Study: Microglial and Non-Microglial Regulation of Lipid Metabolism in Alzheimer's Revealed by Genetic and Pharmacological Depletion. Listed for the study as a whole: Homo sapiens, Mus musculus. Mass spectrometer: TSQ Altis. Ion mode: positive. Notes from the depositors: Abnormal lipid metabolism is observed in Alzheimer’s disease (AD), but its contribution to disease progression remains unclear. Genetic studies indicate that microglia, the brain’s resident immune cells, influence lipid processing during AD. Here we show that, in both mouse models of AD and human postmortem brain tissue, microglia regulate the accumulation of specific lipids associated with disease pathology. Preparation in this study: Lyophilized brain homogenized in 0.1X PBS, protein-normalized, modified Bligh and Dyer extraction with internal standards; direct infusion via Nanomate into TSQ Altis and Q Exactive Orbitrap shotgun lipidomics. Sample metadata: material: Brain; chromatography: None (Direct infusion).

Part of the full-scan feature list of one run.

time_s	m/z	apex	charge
55	599.1	5.9e5	-
55	575.8	5.3e5	-
55	654.9	5.0e5	-
55	808.2	4.9e5	-
55	706.2	4.4e5	-
55	997.7	3.8e5	-
55	890.9	3.7e5	-
55	536.6	3.6e5	-
55	812.7	8.2e5	-
55	587.4	7.1e5	-
55	688.6	6.9e5	-
55	689.5	6.7e5	-
55	920.5	6.4e5	-
55	534.1	4.5e5	-
55	902.5	3.8e5	-
56	711.1	1.1e6	-
56	731.5	9.7e5	-
56	764.7	6.8e5	-
56	601.7	5.5e5	-
56	762.7	5.3e5	-
56	623.0	4.7e5	-
56	865.5	4.3e5	-
56	839.3	4.3e5	-
56	717.1	4.0e5	-
56	933.6	3.8e5	-
56	969.6	3.7e5	-
56	913.6	3.6e5	-
56	583.3	7.3e5	-
56	895.6	5.2e5	-
56	590.8	4.9e5	-
56	893.4	4.8e5	1
56	622.2	4.5e5	-
56	559.9	4.1e5	-
56	938.7	4.0e5	-
56	951.9	3.9e5	-
56	871.6	3.9e5	-
56	901.2	3.8e5	-
57	610.6	4.6e5	-
57	624.3	4.2e5	-
57	915.9	4.2e5	-
57	889.4	4.1e5	-
57	623.7	4.0e5	-
57	854.7	8.3e5	-
57	856.4	6.5e5	-
57	632.1	6.2e5	-
57	621.0	5.2e5	-
57	587.8	4.9e5	-
57	648.0	4.8e5	-
57	764.1	4.8e5	-
57	733.1	4.2e5	-
57	838.9	3.7e5	-
58	590.3	1.0e6	-
58	512.2	9.8e5	-
58	591.3	7.4e5	1
58	913.4	5.4e5	-
58	839.6	4.8e5	-
58	967.8	4.1e5	-
58	926.6	3.9e5	-
58	976.4	3.8e5	1
58	940.6	3.6e5	-
58	907.4	3.5e5	-
58	548.5	8.2e5	-
58	579.3	6.6e5	-
58	609.3	5.6e5	-
58	818.7	5.4e5	1
58	582.6	5.3e5	-
58	557.5	5.0e5	-
58	747.6	4.7e5	-
58	961.6	4.2e5	-
58	736.2	4.2e5	-
59	754.4	1.7e6	-
59	629.5	1.0e6	-
59	605.6	7.8e5	-
59	587.1	7.0e5	-
59	577.3	6.7e5	-
59	625.0	6.5e5	-
59	559.0	6.3e5	-
59	598.4	5.7e5	-
59	709.4	5.4e5	-
59	704.5	5.3e5	-
59	602.3	5.3e5	-
59	870.5	5.0e5	-
59	733.5	5.0e5	-
59	604.5	4.7e5	-
59	881.8	4.3e5	-
59	887.6	3.8e5	-
59	958.5	3.8e5	-
59	612.5	9.0e5	-
59	555.1	7.0e5	-
59	705.6	6.9e5	-
59	510.2	6.4e5	-
59	749.6	5.7e5	-
59	619.3	5.3e5	-
59	778.1	4.7e5	-
59	963.8	4.5e5	-
59	827.3	4.5e5	-
59	504.3	4.5e5	-
59	750.7	4.5e5	-
59	626.7	4.4e5	1
59	899.8	4.2e5	-
59	803.0	4.1e5	-
59	996.7	4.0e5	-
59	999.4	3.8e5	-
59	857.9	3.8e5	-
59	881.4	3.8e5	-
59	995.9	3.8e5	-
59	937.4	3.8e5	1
59	821.0	3.7e5	-
59	656.8	3.6e5	-
59	967.1	3.6e5	-
60	660.4	9.8e5	-
60	572.4	8.4e5	-
60	779.5	6.7e5	-
60	649.5	5.8e5	-
60	618.6	5.7e5	-
60	639.4	5.5e5	-
60	648.5	5.1e5	-
60	654.0	4.8e5	-
60	514.7	4.8e5	-
60	825.5	4.7e5	-
60	676.0	4.6e5	-
60	620.4	4.5e5	-
60	851.5	4.5e5	-
60	663.9	4.0e5	-
60	667.1	3.9e5	-
60	893.8	3.9e5	-
60	915.2	3.7e5	-
60	829.5	5.3e5	-
60	603.5	4.7e5	-
60	727.3	4.3e5	-
60	902.9	3.8e5	-
301	960.5	4.4e5	-
303	632.4	1.2e6	-
308	988.3	4.6e5	-
310	710.6	4.6e5	-
314	854.6	1.2e6	-
315	612.4	5.9e5	-
317	703.3	7.7e5	-
318	665.3	7.1e5	-
318	663.6	3.6e5	-
319	718.2	3.8e5	-
319	900.6	5.1e5	-
321	745.6	7.0e5	-
322	975.4	3.7e5	1
323	663.9	4.0e5	-
327	963.7	5.9e5	1
327	703.7	4.6e5	-
330	603.3	3.8e5	-
331	660.2	4.5e5	-
332	858.6	5.9e5	-
333	691.4	4.1e5	-
334	864.5	5.1e5	-
335	952.0	3.8e5	-
335	888.8	6.6e5	-
337	690.5	5.3e5	-
337	869.6	4.3e5	-
338	980.9	3.6e5	-
340	901.9	3.9e5	-
342	757.5	7.6e5	-
343	811.6	1.4e6	-
343	726.4	1.0e6	-
345	678.4	6.0e5	-
346	672.6	1.4e6	1
347	662.5	4.0e5	-
348	828.5	1.0e6	-
348	827.6	7.6e5	-
351	837.7	4.2e5	-
352	961.6	4.1e5	-
352	710.5	9.1e5	-
352	627.3	5.4e5	-
352	628.5	4.4e5	-
353	926.5	3.7e5	-
356	967.6	4.2e5	1
356	649.4	4.8e5	-
357	902.7	3.8e5	-
358	672.6	6.9e5	-
358	671.5	5.4e5	-
360	708.6	8.8e5	-
362	857.5	1.0e6	1
362	856.5	6.4e5	-
363	614.2	5.0e5	-
364	824.5	7.1e5	-
365	618.3	4.3e5	-
368	881.6	6.9e5	-
368	677.4	6.3e5	-
368	860.5	6.1e5	-
371	711.0	3.7e5	-
371	688.2	3.6e5	-
372	661.4	4.1e5	-
373	719.5	6.8e5	-
373	720.4	5.0e5	-
376	602.4	6.4e5	-
377	603.4	5.9e5	-
377	862.6	5.3e5	-
379	876.5	6.1e5	-
380	961.8	4.5e5	-
380	872.5	4.5e5	-
385	624.6	4.2e5	-
387	605.3	4.5e5	-
388	803.5	7.4e5	-
